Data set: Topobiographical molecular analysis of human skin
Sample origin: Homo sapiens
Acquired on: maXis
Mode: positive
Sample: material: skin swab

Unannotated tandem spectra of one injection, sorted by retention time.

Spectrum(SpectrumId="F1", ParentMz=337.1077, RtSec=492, peak_list={132.012: 43, 189.056: 54, 223.051: 45, 264.194: 43, 335.187: 60, 337.105: 1000})

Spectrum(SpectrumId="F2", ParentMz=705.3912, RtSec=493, peak_list={115.077: 22, 142.940: 26, 177.114: 21, 195.065: 19, 205.925: 21, 265.101: 30, 331.169: 32, 365.135: 180, 366.136: 43, 390.299: 20, 426.261: 19, 541.402: 31, 585.434: 153, 586.433: 76, 587.443: 22, 604.445: 29, 605.438: 31, 625.431: 33, 625.501: 57, 626.425: 19, 626.509: 23, 705.384: 1000})

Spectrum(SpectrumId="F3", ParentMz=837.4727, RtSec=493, peak_list={112.047: 52, 176.120: 52, 195.065: 54, 283.845: 56, 493.358: 85, 543.769: 59, 705.386: 61, 706.398: 78, 717.510: 245, 718.507: 96, 719.521: 106, 734.507: 68, 735.531: 183, 736.522: 191, 738.546: 73, 749.408: 169, 750.413: 54, 757.578: 68, 830.110: 61, 834.585: 82, 835.614: 68, 837.463: 1000})

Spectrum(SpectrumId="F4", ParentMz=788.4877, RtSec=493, peak_list={184.074: 169, 227.201: 52, 243.129: 89, 331.190: 48, 586.372: 52, 600.280: 48, 601.506: 63, 663.456: 63, 673.486: 221, 687.544: 98, 691.496: 1000, 692.501: 477, 693.513: 143, 694.496: 54, 705.377: 82, 709.477: 52, 739.005: 50, 781.513: 50, 782.502: 52, 786.300: 48, 786.595: 95, 786.690: 69})

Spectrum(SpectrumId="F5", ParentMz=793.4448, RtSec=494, peak_list={227.202: 37, 227.228: 16, 233.176: 20, 239.088: 16, 287.141: 28, 337.113: 20, 342.926: 17, 367.297: 17, 599.993: 16, 610.489: 16, 629.472: 29, 630.462: 22, 673.490: 193, 674.487: 112, 675.490: 47, 691.497: 23, 692.499: 39, 693.505: 49, 705.392: 20, 713.534: 28, 715.546: 17, 793.437: 1000})

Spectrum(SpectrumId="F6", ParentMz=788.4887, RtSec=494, peak_list={184.070: 151, 227.201: 57, 279.177: 59, 283.095: 57, 285.220: 67, 339.294: 59, 369.793: 57, 405.303: 54, 456.302: 54, 461.301: 62, 585.414: 57, 647.475: 76, 673.491: 132, 686.659: 67, 687.537: 62, 688.534: 81, 691.497: 1000, 692.500: 679, 693.501: 127, 713.530: 81, 777.654: 62, 786.604: 175})

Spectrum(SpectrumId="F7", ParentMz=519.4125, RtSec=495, peak_list={115.110: 160, 117.090: 69, 173.155: 208, 231.197: 84, 233.173: 154, 244.184: 82, 251.197: 69, 272.201: 93, 289.236: 80, 298.740: 139, 327.758: 100, 328.265: 87, 347.282: 67, 356.777: 84, 385.808: 71, 510.891: 1000, 511.393: 628, 511.894: 141, 512.388: 65, 513.372: 368, 513.875: 149, 519.406: 630})

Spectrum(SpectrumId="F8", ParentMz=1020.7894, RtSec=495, peak_list={115.079: 32, 173.152: 69, 176.136: 33, 231.192: 57, 275.028: 30, 289.235: 75, 291.219: 36, 295.235: 30, 347.283: 45, 355.220: 36, 366.140: 30, 614.894: 36, 654.707: 38, 676.666: 30, 742.381: 30, 881.490: 48, 903.503: 33, 928.622: 33, 1003.758: 62, 1004.733: 42, 1018.745: 41, 1020.777: 1000})

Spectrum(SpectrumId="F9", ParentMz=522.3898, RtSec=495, peak_list={115.110: 245, 173.155: 793, 175.131: 287, 185.130: 176, 214.156: 234, 231.195: 303, 233.172: 346, 243.176: 580, 251.183: 239, 269.719: 335, 270.226: 170, 299.249: 223, 301.219: 229, 341.774: 154, 510.893: 968, 511.396: 1000, 511.895: 324, 513.367: 708, 513.871: 990, 519.407: 511, 519.904: 607, 520.411: 436})

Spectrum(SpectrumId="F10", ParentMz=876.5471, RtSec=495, peak_list={115.111: 64, 133.099: 80, 173.153: 134, 175.131: 86, 233.176: 57, 278.106: 67, 473.655: 61, 643.770: 67, 673.470: 76, 710.679: 80, 711.657: 80, 737.308: 64, 761.535: 67, 776.598: 131, 777.590: 80, 779.089: 70, 779.551: 1000, 780.559: 513, 781.557: 347, 793.448: 54, 855.710: 64, 872.671: 64})

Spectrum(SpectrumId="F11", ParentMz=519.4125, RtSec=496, peak_list={115.110: 133, 117.092: 90, 173.153: 267, 174.154: 91, 214.155: 91, 231.195: 178, 243.176: 71, 251.190: 67, 269.719: 101, 270.220: 88, 272.195: 76, 289.237: 59, 298.741: 53, 347.284: 55, 356.792: 59, 510.893: 1000, 511.396: 541, 511.899: 250, 512.386: 83, 513.373: 191, 513.869: 167, 519.405: 404})

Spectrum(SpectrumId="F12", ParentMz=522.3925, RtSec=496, peak_list={115.111: 335, 173.154: 619, 174.161: 197, 214.156: 316, 231.195: 261, 233.172: 290, 243.174: 326, 269.721: 303, 270.214: 206, 272.198: 406, 298.737: 222, 301.214: 213, 327.759: 190, 510.893: 848, 511.397: 1000, 511.897: 352, 513.369: 928, 513.873: 587, 514.369: 258, 519.405: 848, 519.904: 561, 520.406: 281})

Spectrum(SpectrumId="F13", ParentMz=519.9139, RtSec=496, peak_list={115.112: 150, 117.091: 111, 173.153: 276, 175.133: 68, 193.144: 94, 214.155: 100, 231.193: 138, 233.177: 101, 243.177: 98, 269.721: 95, 272.191: 70, 289.239: 104, 298.740: 168, 301.215: 95, 356.785: 63, 510.891: 1000, 511.395: 509, 511.895: 118, 513.370: 382, 513.872: 164, 514.371: 71, 519.907: 668})

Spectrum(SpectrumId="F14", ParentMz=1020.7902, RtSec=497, peak_list={115.111: 433, 117.087: 109, 157.126: 114, 159.133: 194, 173.154: 1000, 174.157: 189, 231.195: 492, 232.198: 194, 233.174: 179, 290.234: 129, 347.284: 124, 348.277: 164, 365.140: 114, 405.317: 159, 423.334: 124, 463.378: 169, 852.745: 134, 1003.745: 542, 1004.739: 119, 1009.271: 109, 1009.548: 124, 1018.148: 139})

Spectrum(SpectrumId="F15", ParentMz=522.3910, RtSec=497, peak_list={115.110: 268, 117.092: 186, 173.153: 462, 231.198: 98, 233.175: 85, 243.176: 134, 269.717: 109, 272.196: 142, 298.740: 98, 301.216: 100, 389.252: 78, 510.890: 481, 511.392: 457, 511.893: 186, 512.398: 98, 513.371: 494, 513.867: 424, 514.373: 111, 519.405: 367, 519.906: 299, 520.408: 101, 522.385: 1000})

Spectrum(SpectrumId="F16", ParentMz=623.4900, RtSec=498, peak_list={117.091: 550, 118.095: 292, 173.155: 741, 175.134: 753, 231.191: 438, 233.174: 820, 380.948: 303, 394.804: 270, 398.654: 281, 398.832: 281, 414.824: 281, 417.984: 303, 424.325: 270, 475.859: 270, 501.872: 303, 617.469: 809, 617.804: 1000, 618.137: 562, 619.788: 292, 620.527: 292, 620.779: 281, 621.099: 427})

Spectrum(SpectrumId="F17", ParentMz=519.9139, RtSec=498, peak_list={115.112: 309, 117.089: 290, 173.154: 593, 174.152: 121, 231.194: 157, 233.171: 97, 241.196: 125, 243.174: 133, 269.722: 186, 270.222: 102, 289.238: 138, 298.740: 136, 301.216: 140, 301.721: 95, 510.891: 1000, 511.392: 909, 511.891: 307, 512.397: 165, 513.369: 882, 513.867: 426, 514.373: 110, 519.907: 703})

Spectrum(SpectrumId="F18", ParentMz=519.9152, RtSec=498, peak_list={115.111: 138, 117.092: 169, 173.154: 536, 214.157: 150, 231.193: 138, 233.173: 167, 243.176: 119, 269.720: 117, 272.195: 131, 289.239: 117, 298.738: 152, 327.759: 133, 330.236: 95, 356.778: 109, 385.814: 93, 510.889: 1000, 511.392: 740, 511.892: 221, 513.372: 545, 513.871: 312, 514.370: 179, 519.908: 493})

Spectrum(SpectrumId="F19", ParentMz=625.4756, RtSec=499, peak_list={115.074: 200, 117.091: 239, 173.154: 581, 175.128: 200, 233.174: 439, 261.210: 252, 291.223: 219, 298.746: 252, 330.241: 181, 419.986: 168, 427.309: 232, 579.100: 168, 617.454: 271, 617.800: 690, 618.131: 439, 619.120: 265, 619.450: 613, 619.878: 194, 623.136: 806, 623.323: 219, 623.480: 1000, 623.802: 800})

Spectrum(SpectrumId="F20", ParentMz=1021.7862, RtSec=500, peak_list={101.097: 87, 115.111: 83, 117.095: 59, 172.161: 69, 173.155: 219, 231.155: 128, 231.197: 128, 233.172: 69, 266.289: 69, 289.260: 76, 300.878: 66, 365.134: 66, 423.348: 62, 441.855: 66, 694.694: 94, 747.927: 73, 957.750: 59, 1004.762: 52, 1014.407: 69, 1018.773: 59, 1019.754: 83, 1021.778: 1000})

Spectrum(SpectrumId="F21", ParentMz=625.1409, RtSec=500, peak_list={115.111: 235, 117.091: 285, 173.152: 263, 214.174: 196, 234.179: 212, 241.205: 173, 250.203: 201, 255.151: 190, 269.714: 190, 330.231: 196, 338.108: 218, 369.263: 179, 617.465: 318, 617.810: 291, 618.136: 447, 618.465: 358, 619.120: 318, 619.454: 520, 621.111: 201, 623.147: 1000, 623.480: 883, 623.629: 251})

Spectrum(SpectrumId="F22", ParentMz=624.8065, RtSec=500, peak_list={115.109: 245, 117.091: 156, 173.153: 237, 175.133: 171, 231.194: 163, 233.176: 230, 243.180: 210, 269.718: 284, 289.243: 152, 330.240: 199, 348.292: 136, 524.357: 156, 617.470: 502, 617.805: 993, 618.130: 471, 618.810: 191, 619.123: 385, 619.451: 335, 619.778: 300, 620.129: 253, 621.770: 148, 623.143: 1000})

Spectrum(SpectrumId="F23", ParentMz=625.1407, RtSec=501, peak_list={115.110: 175, 117.093: 179, 173.156: 117, 175.129: 134, 185.129: 93, 212.183: 93, 231.193: 107, 233.174: 127, 272.697: 144, 298.739: 113, 330.239: 165, 457.325: 103, 540.427: 134, 617.461: 364, 617.800: 251, 618.131: 265, 619.110: 172, 619.451: 433, 623.144: 1000, 623.262: 199, 623.475: 392, 625.132: 855})

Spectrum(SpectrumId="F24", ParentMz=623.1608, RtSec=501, peak_list={173.154: 724, 175.129: 362, 231.191: 638, 232.199: 276, 233.177: 429, 298.742: 391, 309.198: 276, 327.762: 429, 365.128: 362, 429.299: 286, 503.363: 333, 600.728: 295, 617.466: 733, 617.800: 905, 618.132: 381, 618.451: 343, 619.120: 628, 619.451: 1000, 619.795: 886, 620.115: 543, 620.765: 286, 620.814: 305})

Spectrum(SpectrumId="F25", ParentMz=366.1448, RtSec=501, peak_list={243.096: 87, 366.140: 1000})

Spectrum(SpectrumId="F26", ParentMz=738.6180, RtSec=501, peak_list={117.093: 188, 145.123: 1000, 159.136: 136, 173.150: 139, 175.132: 204, 215.165: 125, 217.178: 319, 233.177: 210, 289.239: 450, 290.240: 202, 299.731: 112, 362.303: 98, 416.807: 114, 424.827: 136, 433.355: 125, 447.302: 93, 505.338: 123, 505.412: 104, 550.881: 150, 621.416: 104, 674.506: 98, 721.585: 204})

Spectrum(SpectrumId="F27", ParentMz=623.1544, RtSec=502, peak_list={115.112: 390, 117.091: 254, 166.123: 220, 173.154: 517, 175.133: 254, 175.159: 271, 214.155: 415, 233.176: 610, 243.168: 246, 269.717: 356, 298.743: 627, 309.224: 263, 617.006: 237, 617.467: 1000, 617.796: 653, 618.133: 543, 618.466: 424, 619.122: 517, 619.451: 509, 619.785: 517, 620.121: 356, 620.777: 356})

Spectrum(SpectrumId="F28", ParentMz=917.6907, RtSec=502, peak_list={115.112: 194, 117.090: 199, 157.124: 107, 173.154: 181, 203.167: 125, 231.198: 458, 233.174: 319, 289.240: 130, 292.213: 107, 327.755: 148, 337.100: 120, 409.167: 116, 423.838: 125, 465.379: 130, 600.499: 153, 601.514: 181, 709.032: 111, 714.043: 111, 881.760: 190, 882.755: 199, 900.759: 134, 917.686: 1000})

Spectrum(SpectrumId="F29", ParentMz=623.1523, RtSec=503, peak_list={115.112: 679, 117.092: 211, 173.153: 305, 175.130: 410, 214.156: 247, 233.172: 289, 269.716: 263, 272.195: 226, 291.214: 311, 298.736: 242, 301.216: 211, 356.786: 221, 472.879: 216, 617.464: 1000, 617.801: 842, 618.137: 558, 618.481: 331, 619.117: 316, 619.458: 569, 619.787: 263, 620.119: 189, 623.145: 753})

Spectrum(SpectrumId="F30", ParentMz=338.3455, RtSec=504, peak_list={126.110: 329, 128.110: 294, 137.134: 235, 198.187: 247, 212.197: 235, 238.225: 247, 240.233: 270, 247.097: 294, 247.235: 223, 254.252: 412, 261.261: 223, 268.268: 235, 296.288: 282, 303.304: 471, 304.306: 247, 321.318: 306, 338.344: 1000})

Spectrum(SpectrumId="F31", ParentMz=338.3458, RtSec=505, peak_list={95.086: 400, 97.103: 1000, 121.097: 511, 151.099: 422, 153.162: 711, 184.888: 467, 185.895: 467, 193.198: 422, 205.198: 445, 219.211: 467, 235.233: 422, 240.231: 689, 255.258: 422, 268.254: 356, 282.283: 556, 283.279: 422, 304.310: 489, 321.314: 934, 322.336: 689, 336.123: 445, 336.217: 533, 336.272: 422})

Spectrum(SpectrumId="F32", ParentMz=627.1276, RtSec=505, peak_list={115.108: 166, 173.153: 239, 175.132: 141, 233.177: 282, 243.178: 148, 270.218: 211, 291.212: 208, 298.738: 229, 328.259: 162, 371.238: 148, 617.805: 180, 618.136: 232, 618.452: 187, 619.440: 423, 620.460: 158, 623.482: 327, 623.811: 391, 624.142: 208, 624.487: 211, 624.796: 1000, 625.127: 944, 625.465: 718})

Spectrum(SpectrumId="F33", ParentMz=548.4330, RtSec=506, peak_list={115.113: 347, 117.091: 127, 173.153: 293, 174.158: 94, 214.155: 218, 231.193: 118, 233.176: 166, 269.717: 97, 273.215: 82, 298.738: 166, 356.779: 112, 357.284: 196, 405.321: 82, 408.327: 82, 539.915: 755, 540.417: 934, 540.916: 332, 542.389: 354, 542.891: 184, 545.528: 94, 546.357: 106, 548.427: 1000})

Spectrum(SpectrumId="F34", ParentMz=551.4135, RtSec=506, peak_list={115.110: 306, 117.090: 362, 173.150: 449, 214.156: 109, 231.196: 309, 243.177: 158, 269.718: 125, 298.742: 125, 299.246: 158, 447.293: 125, 539.911: 400, 540.410: 758, 540.919: 219, 541.405: 136, 542.392: 260, 542.899: 321, 543.404: 166, 547.089: 102, 548.430: 392, 548.930: 800, 549.431: 328, 551.405: 1000})

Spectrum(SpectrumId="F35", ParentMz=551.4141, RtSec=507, peak_list={115.112: 129, 117.092: 121, 173.154: 345, 231.197: 150, 234.175: 108, 241.201: 138, 269.715: 194, 272.199: 164, 272.703: 80, 289.231: 89, 327.764: 100, 539.912: 519, 540.414: 691, 540.914: 280, 541.425: 163, 542.391: 313, 542.891: 255, 543.392: 175, 548.427: 519, 548.926: 741, 549.429: 287, 551.407: 1000})

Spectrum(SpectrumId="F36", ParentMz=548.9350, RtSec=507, peak_list={115.111: 183, 117.092: 98, 173.152: 400, 175.135: 93, 231.195: 176, 233.174: 144, 241.200: 134, 243.172: 100, 269.719: 158, 272.196: 104, 289.237: 104, 298.741: 158, 327.766: 77, 330.245: 100, 371.243: 93, 539.913: 1000, 540.415: 749, 540.918: 248, 541.417: 101, 542.397: 513, 542.895: 250, 543.397: 127})

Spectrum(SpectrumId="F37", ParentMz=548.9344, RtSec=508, peak_list={115.112: 166, 116.119: 64, 117.092: 181, 173.154: 342, 174.160: 76, 175.132: 121, 214.156: 88, 231.196: 167, 269.720: 121, 270.219: 79, 289.237: 67, 298.742: 139, 301.215: 85, 330.243: 78, 405.325: 68, 539.914: 1000, 540.413: 674, 540.915: 274, 542.389: 394, 542.893: 132, 543.393: 90, 548.927: 949})

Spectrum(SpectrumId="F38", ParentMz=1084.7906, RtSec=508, peak_list={173.154: 41, 175.016: 41, 221.996: 41, 300.227: 61, 745.146: 46, 763.702: 43, 891.246: 41, 1063.807: 41, 1079.822: 95, 1080.828: 121, 1080.930: 30, 1081.834: 54, 1081.993: 35, 1082.826: 98, 1084.779: 1000})

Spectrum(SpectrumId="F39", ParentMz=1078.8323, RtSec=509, peak_list={115.111: 20, 116.124: 16, 144.922: 15, 173.153: 61, 174.160: 18, 175.134: 30, 231.193: 28, 232.197: 14, 233.176: 16, 289.240: 12, 290.245: 16, 308.276: 14, 333.257: 15, 347.282: 14, 352.259: 16, 542.407: 18, 549.184: 15, 621.320: 16, 755.537: 16, 1059.263: 16, 1061.792: 14, 1078.820: 1000})

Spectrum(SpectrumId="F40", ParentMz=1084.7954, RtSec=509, peak_list={117.090: 156, 142.114: 156, 159.136: 172, 182.088: 156, 283.265: 109, 369.262: 188, 842.588: 148, 1041.736: 148, 1079.814: 328, 1080.832: 1000, 1080.934: 117, 1081.825: 531})

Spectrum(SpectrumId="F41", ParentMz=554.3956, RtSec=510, peak_list={115.110: 97, 173.153: 113, 185.129: 47, 214.157: 44, 231.195: 102, 244.184: 46, 272.198: 179, 330.739: 60, 349.258: 44, 389.252: 66, 429.282: 73, 542.389: 64, 542.894: 271, 543.398: 209, 543.894: 64, 550.471: 44, 550.596: 44, 550.904: 620, 551.408: 1000, 551.908: 652, 552.408: 186, 552.494: 71})

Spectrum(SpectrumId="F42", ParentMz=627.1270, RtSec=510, peak_list={117.093: 95, 173.155: 176, 233.176: 90, 243.174: 120, 429.287: 86, 555.084: 84, 617.807: 109, 618.136: 226, 618.472: 106, 619.119: 178, 619.456: 215, 620.121: 260, 620.779: 101, 623.484: 210, 623.810: 129, 624.148: 120, 624.479: 117, 624.796: 1000, 624.936: 84, 625.129: 758, 625.464: 810, 627.119: 169})

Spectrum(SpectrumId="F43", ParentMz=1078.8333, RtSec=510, peak_list={97.101: 16, 117.090: 29, 118.095: 21, 173.153: 53, 214.972: 16, 231.194: 50, 233.174: 16, 266.136: 17, 267.149: 17, 277.921: 18, 289.238: 31, 333.251: 18, 347.278: 17, 407.302: 20, 433.060: 21, 434.829: 16, 463.369: 29, 581.438: 18, 1046.766: 16, 1062.797: 21, 1074.765: 18, 1078.818: 1000})

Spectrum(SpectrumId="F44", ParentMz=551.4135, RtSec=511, peak_list={115.111: 171, 117.094: 60, 173.155: 288, 214.156: 120, 231.195: 159, 233.174: 117, 243.176: 96, 269.718: 94, 272.194: 104, 298.738: 71, 301.214: 105, 539.912: 447, 540.413: 626, 540.913: 204, 541.413: 108, 542.389: 290, 542.890: 248, 543.395: 64, 548.424: 561, 548.928: 691, 549.433: 269, 551.406: 1000})

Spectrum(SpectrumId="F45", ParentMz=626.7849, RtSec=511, peak_list={117.091: 213, 157.123: 100, 173.155: 309, 174.161: 111, 233.175: 104, 243.176: 120, 617.470: 182, 617.802: 230, 618.148: 154, 618.462: 121, 619.120: 305, 619.453: 291, 619.786: 291, 620.116: 112, 620.447: 102, 623.147: 168, 623.479: 371, 623.817: 316, 624.484: 98, 624.795: 1000, 625.130: 886, 626.781: 455})

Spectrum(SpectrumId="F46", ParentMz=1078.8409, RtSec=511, peak_list={99.082: 567, 115.112: 594, 117.090: 676, 173.157: 729, 175.134: 486, 198.969: 513, 231.187: 864, 231.211: 459, 243.942: 622, 249.205: 648, 289.235: 1000, 314.217: 541, 322.268: 513, 347.276: 405, 350.943: 594, 402.753: 513, 464.368: 676, 581.419: 541, 940.367: 541, 950.362: 541, 1065.776: 567, 1076.803: 811})

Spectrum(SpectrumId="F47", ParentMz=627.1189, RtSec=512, peak_list={173.153: 163, 231.191: 96, 233.175: 97, 234.182: 55, 269.723: 53, 272.699: 55, 617.803: 74, 618.141: 77, 618.478: 98, 618.800: 72, 619.123: 225, 619.452: 143, 619.783: 138, 620.125: 108, 623.479: 74, 623.810: 224, 624.145: 108, 624.483: 77, 624.794: 521, 625.133: 1000, 625.464: 256, 627.115: 187})

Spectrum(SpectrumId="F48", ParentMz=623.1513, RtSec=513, peak_list={115.111: 176, 117.091: 171, 173.153: 368, 175.134: 169, 214.153: 155, 231.196: 142, 233.174: 174, 243.172: 107, 269.722: 156, 272.198: 87, 321.255: 89, 387.272: 98, 617.466: 298, 617.804: 554, 618.136: 181, 618.468: 149, 619.121: 304, 619.456: 325, 619.791: 156, 620.120: 155, 621.433: 99, 623.143: 1000})

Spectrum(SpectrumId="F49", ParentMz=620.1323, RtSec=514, peak_list={115.112: 224, 117.090: 224, 173.154: 288, 175.133: 186, 231.196: 197, 233.175: 275, 243.178: 106, 269.718: 296, 270.224: 127, 272.191: 102, 289.234: 104, 298.742: 197, 299.244: 120, 327.759: 137, 347.277: 104, 385.799: 108, 407.295: 102, 443.835: 123, 463.363: 137, 617.470: 1000, 617.807: 582, 618.139: 300})

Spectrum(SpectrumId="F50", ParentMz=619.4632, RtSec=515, peak_list={115.111: 335, 117.091: 283, 157.119: 150, 173.153: 807, 175.134: 268, 231.197: 362, 233.174: 465, 269.719: 449, 270.218: 150, 298.738: 323, 299.241: 276, 301.221: 244, 321.252: 181, 327.759: 409, 359.260: 331, 359.951: 185, 366.296: 169, 415.312: 150, 418.324: 185, 424.328: 154, 617.467: 1000, 617.796: 838})

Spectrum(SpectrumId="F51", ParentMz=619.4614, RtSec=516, peak_list={115.110: 352, 117.091: 597, 173.154: 494, 174.158: 234, 175.133: 465, 214.153: 223, 231.194: 396, 233.175: 974, 234.174: 231, 269.718: 341, 270.220: 253, 272.204: 172, 289.237: 245, 298.742: 597, 301.913: 293, 321.255: 183, 327.765: 432, 359.758: 168, 365.142: 183, 414.821: 300, 617.469: 941, 617.803: 1000})

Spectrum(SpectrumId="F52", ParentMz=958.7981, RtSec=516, peak_list={133.101: 236, 135.118: 449, 246.248: 236, 264.246: 247, 321.239: 303, 322.240: 449, 365.136: 461, 544.400: 236, 563.368: 236, 602.531: 337, 618.508: 281, 657.509: 696, 658.497: 270, 659.519: 1000, 660.528: 247, 833.684: 270, 883.751: 314, 955.186: 247, 955.772: 281, 956.458: 337, 956.779: 270, 957.190: 371})

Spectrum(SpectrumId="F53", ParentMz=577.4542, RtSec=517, peak_list={115.113: 78, 173.154: 198, 231.196: 96, 251.180: 81, 290.231: 48, 299.244: 50, 327.764: 46, 328.768: 50, 337.096: 56, 347.275: 87, 357.280: 48, 365.300: 46, 458.687: 54, 513.871: 63, 568.933: 593, 569.435: 333, 569.939: 120, 570.435: 98, 571.411: 83, 571.915: 107, 572.427: 48, 577.446: 1000})

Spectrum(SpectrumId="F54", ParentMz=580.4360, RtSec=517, peak_list={97.066: 115, 115.078: 137, 117.090: 190, 173.151: 301, 231.195: 239, 233.176: 159, 250.176: 124, 270.220: 133, 301.219: 115, 328.275: 119, 356.781: 137, 445.320: 159, 560.427: 128, 564.614: 119, 568.930: 239, 569.429: 403, 569.930: 230, 570.435: 124, 571.410: 128, 577.443: 987, 577.946: 1000, 578.448: 469})

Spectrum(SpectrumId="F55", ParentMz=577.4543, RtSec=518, peak_list={115.112: 46, 117.090: 65, 173.155: 108, 174.156: 52, 175.133: 53, 231.197: 67, 233.174: 40, 251.187: 30, 269.717: 73, 272.194: 30, 298.739: 69, 299.245: 33, 301.218: 29, 349.256: 35, 356.777: 35, 568.936: 315, 569.438: 230, 569.935: 99, 570.439: 55, 571.414: 64, 571.916: 54, 577.448: 1000})

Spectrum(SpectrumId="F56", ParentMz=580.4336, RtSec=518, peak_list={115.110: 79, 117.091: 92, 173.152: 176, 174.157: 118, 231.198: 65, 233.175: 86, 241.204: 102, 243.175: 84, 269.721: 99, 298.734: 171, 301.217: 74, 327.755: 76, 568.931: 623, 569.435: 313, 569.942: 139, 570.431: 183, 571.409: 166, 571.918: 95, 577.444: 573, 577.949: 552, 578.447: 300, 580.428: 1000})

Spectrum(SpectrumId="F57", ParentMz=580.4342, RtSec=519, peak_list={115.112: 102, 117.092: 79, 173.154: 237, 175.129: 60, 231.194: 80, 233.175: 88, 243.176: 60, 269.719: 144, 272.197: 66, 289.236: 65, 298.739: 69, 301.218: 70, 568.933: 269, 569.435: 318, 569.937: 144, 571.412: 283, 571.911: 131, 572.411: 61, 577.448: 765, 577.949: 662, 578.451: 496, 580.427: 1000})

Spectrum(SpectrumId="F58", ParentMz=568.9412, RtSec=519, peak_list={115.112: 841, 117.093: 255, 173.153: 834, 175.134: 249, 193.144: 249, 214.155: 554, 231.196: 478, 232.209: 255, 233.174: 229, 243.174: 299, 250.200: 236, 269.721: 733, 272.200: 427, 289.237: 357, 291.215: 210, 298.742: 746, 299.235: 395, 347.278: 229, 356.783: 223, 367.276: 268, 405.324: 350, 568.933: 1000})

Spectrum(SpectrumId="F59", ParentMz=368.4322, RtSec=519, peak_list={117.066: 143, 151.146: 163, 184.071: 191, 324.309: 170, 325.327: 157, 366.141: 1000, 366.193: 150})

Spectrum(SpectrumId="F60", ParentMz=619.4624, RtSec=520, peak_list={115.111: 183, 117.091: 772, 173.154: 651, 174.153: 179, 175.133: 160, 231.196: 263, 233.176: 593, 269.721: 461, 270.223: 340, 272.196: 221, 298.740: 711, 301.217: 244, 301.909: 237, 307.748: 167, 308.249: 173, 327.762: 212, 356.780: 247, 385.801: 186, 405.321: 279, 465.335: 163, 617.466: 920, 617.803: 1000})

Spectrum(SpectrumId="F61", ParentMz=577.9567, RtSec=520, peak_list={115.111: 169, 117.091: 86, 173.153: 344, 175.132: 104, 214.153: 48, 231.196: 159, 233.174: 65, 269.718: 106, 270.222: 50, 298.740: 120, 299.241: 58, 301.217: 55, 327.761: 123, 330.238: 57, 568.934: 720, 569.435: 467, 569.937: 196, 570.437: 76, 571.411: 262, 571.913: 121, 572.415: 43, 577.950: 1000})

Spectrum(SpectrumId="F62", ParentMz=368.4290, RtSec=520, peak_list={139.914: 42, 184.076: 40, 268.995: 40, 366.139: 200, 366.379: 37, 368.425: 1000})

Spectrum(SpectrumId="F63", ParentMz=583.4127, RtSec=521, peak_list={115.114: 86, 117.092: 85, 173.153: 151, 185.137: 85, 214.156: 104, 231.195: 85, 243.177: 59, 301.217: 74, 301.725: 57, 371.248: 49, 429.281: 53, 448.318: 52, 543.375: 46, 545.381: 45, 571.410: 107, 571.912: 217, 572.414: 167, 572.914: 95, 579.925: 758, 580.425: 885, 580.930: 1000, 581.427: 304})
